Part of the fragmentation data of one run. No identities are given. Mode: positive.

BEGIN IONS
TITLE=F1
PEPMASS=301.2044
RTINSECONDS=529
95.084 12
145.123 12
182.027 12
186.061 12
240.239 25
257.243 80
258.251 100
259.251 18
275.260 15
276.262 27
END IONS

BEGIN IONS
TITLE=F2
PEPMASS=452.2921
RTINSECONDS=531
144.077 52
166.092 56
188.105 100
232.128 60
329.190 56
376.181 54
377.738 57
389.233 56
429.236 58
441.301 53
END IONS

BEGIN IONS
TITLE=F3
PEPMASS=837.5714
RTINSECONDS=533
184.074 67
248.044 75
263.104 75
266.042 84
315.163 68
328.246 67
501.108 67
523.185 67
833.610 100
835.585 96
END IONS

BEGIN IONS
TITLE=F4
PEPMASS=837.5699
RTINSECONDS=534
129.987 31
241.283 39
248.050 35
266.040 100
292.228 32
339.182 39
553.298 35
591.526 41
771.485 36
834.579 38
END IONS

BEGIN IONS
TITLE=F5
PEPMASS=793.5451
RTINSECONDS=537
163.151 42
266.036 42
363.310 43
406.339 70
431.336 44
466.313 43
704.070 54
732.272 43
789.601 60
791.486 100
END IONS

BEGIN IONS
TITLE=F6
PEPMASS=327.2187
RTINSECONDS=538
49.919 76
163.058 84
195.176 84
210.193 84
244.742 79
254.125 85
265.251 78
272.245 82
285.278 100
298.315 78
END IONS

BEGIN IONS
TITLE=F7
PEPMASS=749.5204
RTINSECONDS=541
109.100 23
184.071 19
269.112 22
311.255 22
401.245 21
575.505 100
576.501 44
577.506 39
709.378 22
745.558 29
END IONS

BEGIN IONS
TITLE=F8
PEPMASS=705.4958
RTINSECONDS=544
202.080 35
313.370 32
396.089 37
563.493 100
564.494 46
653.361 34
655.005 33
674.903 35
684.146 40
703.586 39
END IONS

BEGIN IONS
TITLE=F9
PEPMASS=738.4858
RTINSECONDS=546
120.968 15
164.009 18
381.297 100
382.301 22
383.303 14
575.503 18
576.504 14
577.518 34
599.498 10
735.575 13
END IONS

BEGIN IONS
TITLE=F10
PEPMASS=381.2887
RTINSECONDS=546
140.994 65
166.031 59
167.043 60
245.225 58
269.119 64
281.091 64
336.165 66
357.200 59
379.274 100
379.333 65
END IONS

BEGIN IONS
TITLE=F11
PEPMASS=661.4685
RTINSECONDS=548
111.119 39
112.036 47
245.157 36
377.740 77
378.274 42
378.748 37
379.246 39
475.208 37
523.479 100
593.386 36
END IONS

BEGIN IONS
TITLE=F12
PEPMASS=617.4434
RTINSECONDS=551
257.247 52
291.229 63
309.168 49
315.014 53
319.249 49
447.284 51
572.598 48
615.356 73
615.456 100
615.566 93
END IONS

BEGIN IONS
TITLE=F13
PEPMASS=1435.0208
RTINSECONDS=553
549.501 14
575.502 100
576.504 40
577.518 73
578.521 46
716.527 15
717.528 13
718.544 17
740.529 16
741.525 14
END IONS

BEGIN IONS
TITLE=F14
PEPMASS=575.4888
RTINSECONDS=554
107.087 5
164.152 6
217.957 5
226.957 7
238.802 6
349.193 6
516.498 6
529.997 5
572.459 5
573.432 100
END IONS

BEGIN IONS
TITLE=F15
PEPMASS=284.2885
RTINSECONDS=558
107.089 67
172.076 57
175.070 100
186.058 92
188.069 99
193.115 57
202.089 62
245.103 60
258.022 67
282.193 63
END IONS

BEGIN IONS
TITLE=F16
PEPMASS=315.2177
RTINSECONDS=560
65.012 27
145.982 27
149.020 31
177.880 32
188.066 32
216.101 36
256.258 32
301.913 29
313.208 100
313.363 37
END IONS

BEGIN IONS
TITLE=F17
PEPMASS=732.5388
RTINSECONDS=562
149.136 9
168.104 9
184.073 100
349.004 9
367.289 9
589.504 9
728.455 25
729.461 14
730.480 46
730.977 43
END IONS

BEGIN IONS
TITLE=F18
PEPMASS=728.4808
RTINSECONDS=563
122.900 13
177.111 11
177.138 13
184.073 100
185.080 13
265.173 14
322.313 11
499.376 11
694.033 14
728.477 44
END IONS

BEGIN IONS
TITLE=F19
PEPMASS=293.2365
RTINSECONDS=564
61.950 4
140.108 5
142.121 8
143.125 5
158.963 5
160.133 100
161.135 6
215.175 4
221.141 4
273.219 11
END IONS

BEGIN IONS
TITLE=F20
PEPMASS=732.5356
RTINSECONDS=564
93.007 9
184.073 100
298.287 9
312.993 10
497.239 9
575.505 9
592.534 10
730.480 59
730.519 10
730.974 60
END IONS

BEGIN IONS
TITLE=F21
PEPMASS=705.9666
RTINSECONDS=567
121.102 75
122.065 67
133.082 74
495.715 70
514.054 72
562.478 72
563.509 90
696.000 82
697.481 78
703.503 100
END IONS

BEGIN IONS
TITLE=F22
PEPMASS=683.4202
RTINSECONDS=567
144.072 100
158.992 79
174.090 86
181.135 98
183.214 83
319.209 88
326.959 86
551.348 86
637.313 83
681.484 85
END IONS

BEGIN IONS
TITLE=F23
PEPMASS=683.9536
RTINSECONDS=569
122.065 66
133.087 86
166.095 65
226.958 67
421.241 100
549.498 67
587.463 81
675.477 75
681.497 81
681.998 100
END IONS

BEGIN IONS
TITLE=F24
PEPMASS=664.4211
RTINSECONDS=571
133.090 15
144.073 15
166.089 17
177.111 17
523.474 24
524.475 35
527.409 15
654.459 15
661.957 100
662.458 45
END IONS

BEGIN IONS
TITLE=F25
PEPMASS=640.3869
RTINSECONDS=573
177.112 62
232.094 70
240.109 100
241.120 92
242.124 69
328.267 50
408.222 67
505.276 53
631.936 50
637.420 53
END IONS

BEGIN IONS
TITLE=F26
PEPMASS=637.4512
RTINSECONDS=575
166.087 47
177.109 96
195.101 47
240.115 94
241.122 94
362.926 53
581.959 52
631.424 100
631.920 47
634.456 51
END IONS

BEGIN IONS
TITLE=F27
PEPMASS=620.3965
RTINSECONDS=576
173.075 24
249.229 23
402.318 24
492.782 26
590.771 31
601.005 25
617.395 35
617.933 100
618.359 33
618.434 97
END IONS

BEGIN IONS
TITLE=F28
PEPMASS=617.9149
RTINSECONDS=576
98.107 67
232.140 65
483.795 68
507.269 67
574.103 65
589.819 69
609.907 100
615.451 67
615.592 96
615.977 73
END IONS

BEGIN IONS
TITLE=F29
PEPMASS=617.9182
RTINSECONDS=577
133.090 86
144.074 80
276.153 67
609.425 100
609.922 73
610.423 64
613.337 62
615.343 75
615.574 78
616.399 64
END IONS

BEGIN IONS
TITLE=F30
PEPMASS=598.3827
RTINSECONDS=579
243.157 30
247.117 27
581.958 29
587.407 79
587.893 41
588.432 30
595.382 100
595.925 45
596.373 78
596.405 59
END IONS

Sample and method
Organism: Pseudomonas
Acquired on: maXis
Preparation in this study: Bacterial cultures extracted with ethyl acetate or methanol; LC-MS on a maXis qTOF.
Extract: methanol
Dataset: Pseudomonas Isolates HumanLung CF
Repository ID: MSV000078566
